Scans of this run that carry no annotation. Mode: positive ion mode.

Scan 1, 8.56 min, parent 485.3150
moz <- c(91.0590, 92.0598, 93.0846, 105.0739, 124.0755, 133.1055, 134.1096, 147.0870, 376.0720, 407.7914, 416.8380, 446.3229)
i <- c(64, 7, 11, 24, 8, 100, 5, 8, 6, 7, 5, 4)

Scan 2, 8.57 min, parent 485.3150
moz <- c(91.0591, 104.0689, 105.0739, 133.1051, 134.1048, 136.0632, 138.0580, 147.0869, 211.1537, 390.0814)
i <- c(60, 9, 24, 100, 10, 8, 4, 6, 8, 6)

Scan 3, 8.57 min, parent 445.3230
moz <- c(91.0589, 93.0743, 105.0746, 107.0902, 117.0721, 119.0902, 129.0750, 131.0899, 133.1053, 143.0919, 145.1058, 157.1073, 169.1065, 183.1221, 185.1397, 195.1225, 197.1394, 209.1386)
i <- c(54, 47, 68, 34, 41, 46, 27, 57, 33, 50, 100, 26, 54, 55, 28, 34, 28, 32)

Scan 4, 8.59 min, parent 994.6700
moz <- c(86.1006, 199.1862, 201.1298, 227.1831, 229.1254, 245.1946, 310.2091, 311.2076, 328.1955, 328.2199, 342.2108, 395.2840, 423.2903, 441.2979, 442.3003, 526.3901, 554.3923, 685.4710)
i <- c(26, 53, 30, 61, 20, 13, 71, 19, 31, 66, 29, 28, 45, 100, 21, 12, 35, 25)

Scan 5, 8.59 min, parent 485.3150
moz <- c(81.0772, 91.0598, 105.0735, 133.1068, 147.0829, 295.1820, 441.3163)
i <- c(6, 34, 33, 100, 4, 5, 7)

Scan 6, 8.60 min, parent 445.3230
moz <- c(91.0587, 93.0745, 95.0904, 105.0740, 117.0744, 119.0892, 129.0758, 131.0914, 133.1069, 143.0920, 145.1050, 155.0897, 159.1222, 169.1077, 171.1246, 183.1212, 185.1376, 195.1252)
i <- c(89, 100, 44, 97, 39, 53, 37, 77, 65, 58, 99, 48, 60, 55, 41, 88, 61, 44)

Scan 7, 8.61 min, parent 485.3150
moz <- c(81.0751, 91.0577, 93.0737, 105.0715, 108.0832, 110.1143, 119.0934, 127.0853, 133.1067, 134.1110, 144.9457, 147.0905, 149.1027, 160.0773, 169.1011, 366.4158, 392.0867, 469.1849)
i <- c(5, 74, 5, 7, 8, 5, 7, 8, 100, 7, 6, 7, 4, 5, 16, 5, 5, 5)

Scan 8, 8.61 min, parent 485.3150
moz <- c(81.0741, 91.0585, 92.0592, 103.0615, 105.0745, 129.0964, 133.1062, 133.1387, 134.1072, 147.0866, 149.0994, 149.1147, 153.0922, 172.1253, 189.1565, 416.8327, 429.3297, 429.3691)
i <- c(5, 77, 8, 10, 21, 5, 100, 5, 7, 7, 8, 6, 6, 5, 6, 5, 6, 4)

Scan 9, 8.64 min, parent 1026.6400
moz <- c(86.1010, 201.1293, 217.1446, 229.1254, 245.1408, 245.1945, 324.2272, 328.1945, 342.2361, 344.2097, 360.1694, 455.2699, 455.3273, 459.2426, 473.2793, 586.3683, 685.4290, 703.4232)
i <- c(19, 36, 86, 22, 61, 14, 87, 41, 100, 16, 18, 33, 18, 52, 38, 23, 15, 30)

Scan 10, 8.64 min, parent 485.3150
moz <- c(91.0582, 103.0561, 104.0666, 105.0771, 131.0897, 133.1075, 134.1133, 142.0068, 147.0896, 165.1141, 173.1428, 201.1321, 219.1872, 227.9745, 249.1257, 291.2155, 429.3403, 443.2137)
i <- c(63, 6, 6, 26, 6, 100, 7, 9, 7, 4, 6, 4, 5, 16, 6, 10, 4, 6)

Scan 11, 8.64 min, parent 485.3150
moz <- c(83.0874, 91.0588, 105.0722, 119.0417, 133.1060, 134.1121, 147.0799, 147.1230, 148.0941, 262.1149, 279.2133, 305.1584, 336.0176, 429.3286, 485.3166)
i <- c(5, 58, 14, 5, 100, 6, 6, 11, 5, 5, 10, 5, 4, 7, 6)

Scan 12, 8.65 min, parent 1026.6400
moz <- c(86.1010, 201.1316, 217.1443, 229.1269, 245.1389, 324.2261, 328.1989, 342.2368, 343.2400, 344.2085, 360.1694, 413.2339, 455.2669, 455.3159, 459.2408, 473.2771, 586.3716, 703.4211)
i <- c(37, 40, 93, 27, 73, 89, 47, 100, 23, 20, 21, 17, 25, 22, 59, 41, 23, 33)

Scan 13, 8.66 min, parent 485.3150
moz <- c(91.0580, 92.0613, 105.0752, 127.0796, 133.0984, 133.1078, 134.1069, 147.0818, 149.0944, 160.1330, 169.1077, 219.1824, 263.1471, 305.0382, 317.2880, 334.0160, 358.2635, 429.3226)
i <- c(70, 13, 41, 9, 24, 100, 19, 9, 10, 15, 12, 18, 9, 9, 9, 15, 10, 10)

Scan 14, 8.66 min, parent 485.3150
moz <- c(91.0591, 92.0598, 93.0778, 98.1093, 105.0728, 106.0714, 107.0929, 121.1070, 133.1075, 134.1089, 149.1009, 201.0494, 219.1786, 219.1905, 307.0125, 356.0957, 367.8076, 385.1219)
i <- c(58, 10, 20, 7, 16, 50, 8, 9, 100, 12, 9, 9, 7, 8, 7, 10, 8, 8)

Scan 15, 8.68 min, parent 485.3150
moz <- c(91.0594, 105.0734, 108.0930, 133.1083, 134.1098, 145.1077, 160.0822, 175.1534, 199.1623, 203.1537, 219.1855, 220.1736, 220.1867, 227.9703, 261.9081, 265.0794, 274.1088, 443.3179)
i <- c(57, 18, 15, 100, 36, 26, 6, 6, 8, 9, 12, 7, 13, 8, 7, 6, 7, 8)

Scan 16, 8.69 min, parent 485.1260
moz <- c(91.0583, 103.0609, 105.0732, 117.0700, 131.0926, 133.0530, 133.1055, 134.1070, 159.1117, 219.1825, 325.6907, 328.8908, 363.2043, 442.0865, 442.3347, 445.3224, 476.9755, 485.1284)
i <- c(36, 8, 9, 6, 7, 9, 62, 8, 5, 19, 5, 6, 5, 6, 8, 5, 10, 100)

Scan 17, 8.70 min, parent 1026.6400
moz <- c(86.1004, 104.0585, 201.1308, 217.1430, 229.1276, 245.1393, 296.2370, 324.2264, 325.2293, 328.1977, 342.2362, 455.2667, 455.3284, 459.2419, 473.2810, 586.3693, 685.4265, 703.4204)
i <- c(31, 21, 41, 78, 21, 73, 17, 98, 19, 61, 100, 32, 21, 41, 33, 18, 24, 22)

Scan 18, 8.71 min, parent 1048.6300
moz <- c(409.2358, 481.2237, 499.2336, 612.3220, 613.3205, 661.4117, 706.4320, 725.4061, 726.4092, 732.4515, 733.4597, 804.4398, 805.4374, 822.4498, 935.5359, 936.5383, 976.6406, 1048.6259)
i <- c(2, 2, 1, 4, 1, 1, 1, 6, 2, 4, 1, 8, 3, 2, 7, 3, 1, 100)

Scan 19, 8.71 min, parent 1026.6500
moz <- c(86.1016, 104.0565, 201.1308, 217.1426, 229.1252, 245.1396, 245.1930, 324.2248, 328.1940, 342.2377, 343.2358, 360.1676, 441.2896, 455.2642, 459.2390, 473.2773, 586.3727, 703.4250)
i <- c(37, 16, 52, 78, 28, 64, 32, 100, 49, 85, 17, 24, 16, 27, 56, 48, 28, 19)

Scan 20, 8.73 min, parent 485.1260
moz <- c(84.0460, 86.1010, 91.0578, 97.1028, 103.0633, 105.0732, 107.0943, 131.0924, 133.1086, 134.1076, 150.0988, 199.1871, 207.0980, 260.0932, 261.2544, 293.1593, 384.0311, 485.1225)
i <- c(22, 21, 97, 15, 21, 55, 16, 18, 100, 22, 17, 17, 16, 27, 18, 28, 19, 62)

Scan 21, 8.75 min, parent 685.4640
moz <- c(86.1000, 151.0380, 154.1658, 183.1169, 185.1722, 199.1856, 200.1921, 201.1301, 213.1680, 215.1127, 227.1803, 229.1249, 245.1943, 253.2338, 295.2498, 296.2040, 328.1940, 392.0912)
i <- c(60, 6, 8, 7, 13, 100, 8, 64, 7, 9, 57, 19, 12, 7, 9, 6, 18, 8)

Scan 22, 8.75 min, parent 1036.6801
moz <- c(86.1004, 199.1870, 201.1304, 223.1764, 227.1831, 229.1257, 245.1933, 328.1965, 342.2132, 352.2229, 370.2327, 395.2766, 437.3098, 441.2827, 465.3078, 483.3192, 578.3966, 685.4665)
i <- c(60, 55, 56, 25, 74, 34, 24, 53, 35, 58, 43, 19, 30, 61, 100, 34, 27, 25)

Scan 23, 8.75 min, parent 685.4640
moz <- c(86.1001, 154.1646, 183.1206, 184.1177, 185.1706, 186.1715, 199.1878, 200.1909, 201.1311, 215.1087, 227.1817, 228.1803, 229.1237, 245.1951, 267.2500, 296.2088, 328.1984, 342.2151)
i <- c(48, 12, 11, 7, 7, 5, 100, 7, 47, 11, 58, 7, 12, 12, 11, 5, 23, 13)

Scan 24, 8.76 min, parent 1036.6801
moz <- c(86.1004, 199.1877, 201.1312, 223.1769, 227.1833, 229.1262, 245.1940, 328.1960, 342.2138, 352.2218, 370.2333, 437.3152, 441.2852, 465.3098, 466.3123, 483.3201, 578.3958, 685.4697)
i <- c(68, 48, 55, 20, 69, 32, 30, 55, 44, 50, 45, 21, 48, 100, 22, 37, 29, 25)

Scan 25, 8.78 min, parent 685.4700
moz <- c(86.1007, 154.1646, 183.1164, 185.1709, 187.1131, 199.1871, 200.1868, 201.1298, 213.1666, 215.1117, 227.1833, 228.1909, 229.1275, 267.2550, 328.1953, 329.2045, 342.2138, 406.1184)
i <- c(63, 15, 13, 11, 7, 100, 8, 38, 12, 9, 41, 6, 18, 16, 12, 7, 8, 15)

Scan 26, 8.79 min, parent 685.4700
moz <- c(86.1000, 183.1225, 185.1728, 199.1874, 200.1917, 201.1297, 202.1333, 213.1646, 215.1091, 227.1832, 229.1279, 245.1980, 267.2520, 296.2030, 328.1994, 342.2121, 395.2855, 406.1144)
i <- c(61, 8, 14, 100, 12, 51, 8, 8, 13, 60, 26, 5, 6, 8, 23, 10, 6, 5)

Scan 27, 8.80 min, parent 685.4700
moz <- c(86.1004, 154.1640, 183.1204, 185.1726, 199.1873, 200.1901, 201.1299, 213.1642, 215.1136, 227.1827, 228.1856, 229.1250, 245.1944, 253.2375, 295.2484, 328.1967, 406.1204, 441.2774)
i <- c(52, 9, 17, 16, 100, 12, 61, 10, 6, 73, 11, 24, 8, 10, 7, 22, 14, 11)

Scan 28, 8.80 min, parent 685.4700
moz <- c(86.1003, 183.1200, 185.1713, 199.1878, 200.1904, 201.1292, 213.1666, 215.1078, 227.1841, 228.1840, 229.1241, 245.1902, 267.2497, 296.2051, 326.2417, 328.1971, 392.1066, 406.1277)
i <- c(79, 15, 11, 100, 20, 67, 9, 16, 54, 15, 19, 9, 10, 7, 9, 28, 6, 11)

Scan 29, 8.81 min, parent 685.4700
moz <- c(86.1005, 183.1160, 185.1727, 199.1864, 200.1921, 201.1310, 213.1677, 215.1104, 227.1824, 228.1894, 229.1267, 267.2503, 296.2032, 328.1975, 342.2147, 390.0992, 406.1240, 448.1358)
i <- c(95, 11, 11, 100, 11, 71, 9, 16, 68, 13, 15, 9, 12, 15, 30, 11, 20, 12)

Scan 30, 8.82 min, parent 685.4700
moz <- c(86.1015, 154.1651, 183.1153, 199.1876, 200.1939, 201.1301, 202.1318, 213.1663, 227.1819, 228.1854, 229.1315, 245.2026, 267.2535, 282.1835, 328.1880, 342.2097, 406.1221, 448.1282)
i <- c(91, 13, 10, 100, 8, 59, 8, 14, 71, 8, 18, 8, 7, 6, 10, 11, 24, 12)

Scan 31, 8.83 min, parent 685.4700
moz <- c(86.1012, 87.1059, 183.1163, 185.1617, 199.1879, 200.1888, 201.1296, 213.1703, 227.1818, 245.1954, 282.1826, 295.2451, 296.2068, 328.1972, 342.2138, 406.1188, 448.1281, 449.1107)
i <- c(58, 10, 10, 16, 100, 15, 52, 13, 81, 11, 14, 11, 11, 18, 15, 38, 12, 9)

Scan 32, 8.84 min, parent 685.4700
moz <- c(86.1006, 96.0426, 154.1660, 183.1186, 184.1148, 185.1688, 199.1870, 201.1297, 227.1831, 228.1889, 229.1228, 240.2430, 328.1959, 390.0848, 406.1195, 407.1252, 448.1176, 685.4792)
i <- c(41, 10, 8, 14, 10, 16, 100, 60, 38, 8, 14, 19, 24, 19, 49, 10, 8, 9)

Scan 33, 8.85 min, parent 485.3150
moz <- c(84.0502, 91.0588, 105.0740, 121.1064, 131.0889, 133.1075, 134.1127, 153.0937, 159.1297, 183.1202, 191.0938, 195.1267, 225.9270, 269.2502, 298.0103, 305.9841, 331.3031, 442.3223)
i <- c(8, 76, 18, 13, 20, 100, 13, 10, 15, 14, 22, 9, 15, 10, 23, 9, 7, 12)

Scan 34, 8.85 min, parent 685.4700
moz <- c(86.1006, 169.1131, 183.1150, 185.1721, 199.1875, 200.1893, 201.1354, 227.1856, 229.1207, 245.2009, 267.2460, 328.1996, 329.1970, 390.0855, 406.1208, 407.1152, 448.1296, 460.1253)
i <- c(77, 22, 27, 35, 100, 20, 31, 47, 33, 14, 14, 29, 15, 43, 98, 36, 48, 20)

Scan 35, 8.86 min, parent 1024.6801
moz <- c(86.1003, 199.1874, 201.1321, 227.1827, 229.1240, 245.1940, 312.1644, 330.1743, 338.2418, 356.2534, 397.2578, 415.2672, 425.2524, 443.2613, 451.3264, 469.3388, 538.3348, 687.4448)
i <- c(66, 62, 42, 73, 31, 38, 37, 75, 83, 63, 33, 21, 26, 100, 34, 49, 30, 30)

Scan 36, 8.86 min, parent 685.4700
moz <- c(86.1014, 103.0119, 199.1879, 201.1308, 202.1361, 227.1846, 229.1329, 240.2366, 298.2141, 328.1968, 342.2137, 390.0677, 406.1177, 407.1259, 418.1242, 448.1141, 449.1339, 460.1248)
i <- c(71, 19, 100, 43, 17, 43, 38, 16, 18, 54, 17, 22, 81, 63, 18, 20, 32, 28)

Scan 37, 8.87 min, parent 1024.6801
moz <- c(86.1005, 199.1875, 201.1308, 217.0880, 227.1834, 229.1253, 245.1933, 312.1655, 328.2357, 330.1751, 338.2424, 342.2181, 356.2520, 425.2543, 443.2648, 451.3286, 469.3405, 687.4386)
i <- c(58, 73, 49, 28, 85, 41, 36, 33, 32, 76, 100, 27, 70, 40, 99, 36, 50, 48)

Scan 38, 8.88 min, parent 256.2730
moz <- c(74.0644, 79.0597, 80.0633, 83.0862, 85.1087, 88.0796, 102.0954, 116.1158, 128.0676, 131.1206, 140.9214, 141.0410, 144.1415, 158.1595, 167.0818, 173.1134, 206.0409, 256.2731)
i <- c(17, 10, 5, 9, 17, 100, 37, 19, 13, 6, 6, 6, 6, 6, 6, 6, 7, 41)

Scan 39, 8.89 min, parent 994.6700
moz <- c(86.1004, 199.1869, 201.1310, 227.1828, 229.1252, 245.1941, 283.2083, 310.2108, 311.2109, 328.2124, 342.2137, 395.2784, 413.3037, 423.2907, 441.2955, 536.3779, 554.3904, 685.4624)
i <- c(34, 48, 33, 58, 22, 18, 14, 52, 12, 99, 30, 21, 13, 37, 100, 12, 24, 16)

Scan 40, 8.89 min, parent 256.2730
moz <- c(69.0732, 71.0540, 72.0454, 74.0638, 83.0902, 86.0641, 86.0986, 88.0790, 93.0720, 95.0868, 97.0864, 102.0957, 116.1120, 121.1064, 136.9361, 143.0972, 156.1746, 256.2733)
i <- c(6, 6, 6, 12, 15, 17, 9, 100, 6, 6, 6, 38, 10, 6, 6, 6, 6, 43)

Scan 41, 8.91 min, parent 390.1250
moz <- c(97.0104, 124.0265, 166.9910, 167.9997, 169.0026, 207.0021, 219.0140, 221.0261, 222.0292, 250.9879, 252.9703, 254.8712, 290.9957, 291.9778, 293.0202, 304.0156, 305.9988, 390.1250)
i <- c(8, 17, 13, 63, 10, 10, 11, 7, 8, 25, 8, 11, 19, 8, 8, 21, 21, 100)

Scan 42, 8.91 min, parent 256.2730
moz <- c(69.0732, 69.8808, 71.0527, 74.0649, 83.0848, 83.0914, 88.0783, 93.0761, 95.0882, 102.0946, 103.1006, 116.1137, 186.1892, 256.2738)
i <- c(5, 5, 7, 9, 10, 4, 100, 14, 5, 41, 6, 17, 8, 46)

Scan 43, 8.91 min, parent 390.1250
moz <- c(85.0112, 124.0273, 139.9655, 166.9899, 167.9995, 169.9972, 220.0118, 221.0386, 250.9841, 251.9746, 261.0175, 290.9925, 291.0074, 293.9860, 304.0188, 305.9894, 320.0102, 390.1244)
i <- c(9, 24, 9, 19, 37, 15, 10, 10, 25, 15, 9, 13, 32, 9, 10, 9, 17, 100)

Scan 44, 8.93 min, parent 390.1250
moz <- c(93.0786, 124.0285, 160.0165, 166.9926, 167.9992, 173.0273, 219.0061, 250.9871, 252.9799, 291.0079, 292.0159, 305.9949, 306.0282, 307.0280, 339.0659, 343.2714, 376.0705, 390.1255)
i <- c(12, 33, 13, 25, 43, 12, 18, 60, 27, 21, 14, 22, 12, 17, 12, 14, 21, 100)

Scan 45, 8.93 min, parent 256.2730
moz <- c(69.0746, 74.0632, 79.0619, 83.0873, 88.0799, 89.0845, 91.0559, 102.0951, 104.0681, 111.0873, 116.1159, 117.1177, 128.0709, 131.0289, 200.9217, 227.1522)
i <- c(7, 24, 5, 16, 100, 6, 12, 34, 4, 7, 44, 7, 4, 9, 6, 7)

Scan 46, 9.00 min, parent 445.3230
moz <- c(91.0584, 93.0747, 95.0902, 105.0737, 107.0902, 119.0912, 131.0911, 133.1069, 143.0909, 145.1070, 155.0911, 159.1227, 171.1224, 181.1066, 185.1396, 195.1247, 197.1426, 209.1398)
i <- c(84, 90, 50, 91, 42, 77, 62, 63, 100, 100, 50, 42, 55, 48, 45, 50, 45, 42)

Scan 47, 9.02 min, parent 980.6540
moz <- c(86.1000, 185.1724, 199.1872, 201.1301, 213.1667, 227.1834, 229.1275, 231.1790, 310.2102, 328.1926, 328.2158, 342.2121, 395.2778, 423.2962, 441.2973, 442.3033, 554.3849, 671.4584)
i <- c(26, 13, 33, 25, 11, 44, 16, 13, 51, 25, 100, 18, 11, 29, 76, 13, 15, 17)

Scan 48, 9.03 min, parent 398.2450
moz <- c(121.0336, 149.0294, 150.0333, 240.1109, 266.0894)
i <- c(10, 100, 8, 10, 7)

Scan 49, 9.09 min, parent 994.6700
moz <- c(86.1010, 185.1707, 199.1870, 201.1291, 213.1667, 227.1844, 229.1258, 245.1931, 310.2104, 324.2236, 328.2059, 329.2102, 342.2245, 395.2832, 423.2922, 441.2972, 442.2986, 554.3884)
i <- c(37, 20, 31, 34, 29, 42, 24, 17, 38, 19, 100, 14, 36, 21, 41, 75, 19, 28)

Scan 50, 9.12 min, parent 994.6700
moz <- c(86.1005, 185.1716, 199.1883, 201.1294, 213.1677, 227.1828, 229.1259, 245.1946, 310.2119, 324.2264, 328.2015, 342.2329, 395.2871, 423.2941, 427.2664, 441.2969, 536.3794, 554.3890)
i <- c(38, 32, 25, 38, 50, 32, 35, 17, 25, 37, 100, 50, 16, 36, 28, 78, 14, 29)

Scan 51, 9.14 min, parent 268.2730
moz <- c(69.0741, 84.0869, 86.1004, 140.1142, 268.2726)
i <- c(5, 6, 100, 5, 95)

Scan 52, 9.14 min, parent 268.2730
moz <- c(86.1007, 87.1042, 140.1131, 156.1438, 268.2718)
i <- c(98, 7, 6, 5, 100)

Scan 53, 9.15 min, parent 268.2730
moz <- c(86.1007, 87.1049, 268.2725)
i <- c(100, 5, 86)

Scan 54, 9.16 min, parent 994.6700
moz <- c(86.1006, 185.1712, 199.1870, 201.1306, 213.1676, 227.1828, 229.1260, 245.1942, 310.2122, 324.2262, 328.1992, 342.2368, 395.2814, 423.2957, 427.2661, 441.2989, 554.3840, 671.4475)
i <- c(41, 49, 19, 51, 72, 28, 41, 24, 27, 79, 88, 56, 22, 45, 47, 100, 28, 23)

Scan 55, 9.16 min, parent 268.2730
moz <- c(84.0845, 86.1006, 112.0800, 140.1147, 268.2727)
i <- c(8, 92, 4, 4, 100)

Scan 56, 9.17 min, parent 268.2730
moz <- c(69.0736, 84.0836, 86.1004, 112.0799, 156.1440, 268.2722)
i <- c(5, 5, 100, 4, 7, 90)

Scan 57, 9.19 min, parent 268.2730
moz <- c(84.0836, 86.1005, 87.1044, 140.1106, 142.1276, 156.1432, 268.2725)
i <- c(5, 100, 5, 5, 6, 4, 81)

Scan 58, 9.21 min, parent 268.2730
moz <- c(86.1012, 95.0883, 268.2723)
i <- c(98, 7, 100)

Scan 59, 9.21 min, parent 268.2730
moz <- c(79.0588, 84.0821, 86.1007, 87.1022, 142.1264, 156.1425, 268.2722)
i <- c(4, 5, 100, 5, 10, 8, 96)

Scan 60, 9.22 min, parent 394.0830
moz <- c(88.9555, 141.9837, 169.9784, 178.9803, 209.1163, 220.9910, 223.9562, 251.9583, 252.9603, 291.9757, 292.9838, 293.9892, 294.9794, 305.9900, 320.0085, 376.0713, 377.0724, 378.0642)
i <- c(14, 9, 14, 13, 20, 28, 10, 18, 30, 22, 100, 30, 15, 48, 13, 88, 14, 14)

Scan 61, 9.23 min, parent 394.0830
moz <- c(178.9801, 207.0021, 209.1187, 220.9925, 223.9594, 232.0079, 251.9586, 252.9642, 291.9726, 292.9854, 293.9890, 294.9816, 305.9943, 306.9976, 320.0109, 334.0249, 376.0710, 377.0797)
i <- c(13, 14, 16, 25, 14, 14, 17, 28, 27, 100, 30, 17, 58, 13, 19, 29, 99, 31)

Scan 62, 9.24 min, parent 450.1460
moz <- c(141.9844, 252.9626, 266.9787, 291.9749, 292.9833, 293.9895, 305.9921, 306.9992, 320.0083, 334.0228, 348.0382, 364.1086, 390.0880, 391.0909, 392.0848, 406.1196, 407.1218, 408.1194)
i <- c(11, 12, 12, 11, 36, 18, 36, 14, 17, 18, 13, 12, 93, 19, 10, 100, 24, 13)

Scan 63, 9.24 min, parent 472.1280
moz <- c(428.1025, 429.1110, 430.0987)
i <- c(100, 26, 22)

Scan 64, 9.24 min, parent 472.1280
moz <- c(428.1021, 429.1041, 430.1049)
i <- c(100, 31, 21)

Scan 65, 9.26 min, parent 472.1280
moz <- c(428.1041, 429.1071, 430.0954)
i <- c(100, 15, 13)

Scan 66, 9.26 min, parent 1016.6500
moz <- c(363.2469, 435.2328, 453.2449, 566.3331, 629.4407, 679.4185, 680.4191, 693.4251, 700.4790, 701.4891, 772.4626, 773.4698, 790.4747, 791.4724, 903.5621, 904.5662, 944.6605, 1016.6519)
i <- c(1, 1, 1, 1, 1, 5, 1, 2, 3, 1, 7, 3, 3, 1, 6, 3, 1, 100)

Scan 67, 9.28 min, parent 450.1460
moz <- c(141.9828, 266.9841, 291.9768, 292.9842, 293.9881, 305.9911, 306.9955, 320.0074, 334.0224, 348.0405, 364.1115, 388.1078, 390.0882, 391.0903, 392.0865, 406.1194, 407.1198, 408.1181)
i <- c(12, 11, 9, 36, 14, 35, 11, 16, 20, 9, 12, 13, 86, 13, 11, 100, 24, 12)

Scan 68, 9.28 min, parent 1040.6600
moz <- c(86.1007, 169.1394, 199.1879, 201.1297, 217.1433, 227.1839, 229.1258, 245.1402, 328.1995, 338.2417, 342.2099, 346.1540, 356.2530, 441.2828, 451.3293, 459.2407, 469.3403, 703.4252)
i <- c(32, 17, 18, 26, 34, 26, 19, 32, 16, 100, 16, 37, 63, 18, 38, 42, 62, 27)

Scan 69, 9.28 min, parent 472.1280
moz <- c(281.1517, 428.1006, 429.1078, 430.0940)
i <- c(5, 100, 21, 22)

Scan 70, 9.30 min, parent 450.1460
moz <- c(141.9840, 252.9647, 266.9818, 291.9771, 292.9839, 293.9886, 305.9920, 306.9971, 320.0087, 334.0242, 348.0402, 364.1073, 388.1077, 390.0884, 391.0905, 406.1207, 407.1234, 408.1198)
i <- c(13, 12, 12, 10, 42, 16, 35, 10, 12, 19, 12, 11, 10, 85, 19, 100, 15, 13)

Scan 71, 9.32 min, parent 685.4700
moz <- c(86.1002, 154.1656, 183.1176, 185.1699, 187.1147, 199.1878, 200.1936, 201.1311, 215.1078, 227.1829, 228.1862, 229.1255, 245.1935, 253.2434, 267.2510, 296.2070, 328.1978, 342.2117)
i <- c(70, 7, 20, 24, 7, 100, 20, 71, 9, 81, 9, 12, 9, 6, 19, 6, 28, 13)

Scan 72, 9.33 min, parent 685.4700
moz <- c(72.0827, 86.0997, 183.1189, 185.1703, 199.1864, 200.1936, 201.1328, 215.1113, 227.1836, 228.1844, 229.1256, 267.2539, 295.2465, 296.2083, 328.1997, 342.2105, 441.2855)
i <- c(7, 74, 11, 21, 100, 9, 43, 10, 62, 7, 15, 4, 5, 9, 18, 6, 9)

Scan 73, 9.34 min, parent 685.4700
moz <- c(86.1013, 154.1625, 183.1185, 185.1693, 199.1884, 200.1893, 201.1308, 202.1335, 213.1665, 215.1144, 227.1824, 229.1249, 230.1266, 267.2534, 296.2070, 328.1975, 342.2127, 441.2829)
i <- c(51, 14, 15, 19, 100, 8, 55, 8, 10, 9, 56, 14, 7, 15, 7, 20, 10, 7)

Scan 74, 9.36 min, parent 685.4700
moz <- c(86.1017, 87.1041, 183.1189, 185.1719, 199.1881, 200.1970, 201.1308, 215.1107, 227.1834, 228.1864, 229.1293, 267.2466, 283.1805, 295.2466, 326.2540, 328.1971, 342.2154, 441.2863)
i <- c(79, 12, 17, 21, 100, 8, 70, 8, 59, 7, 11, 9, 7, 12, 7, 32, 10, 15)
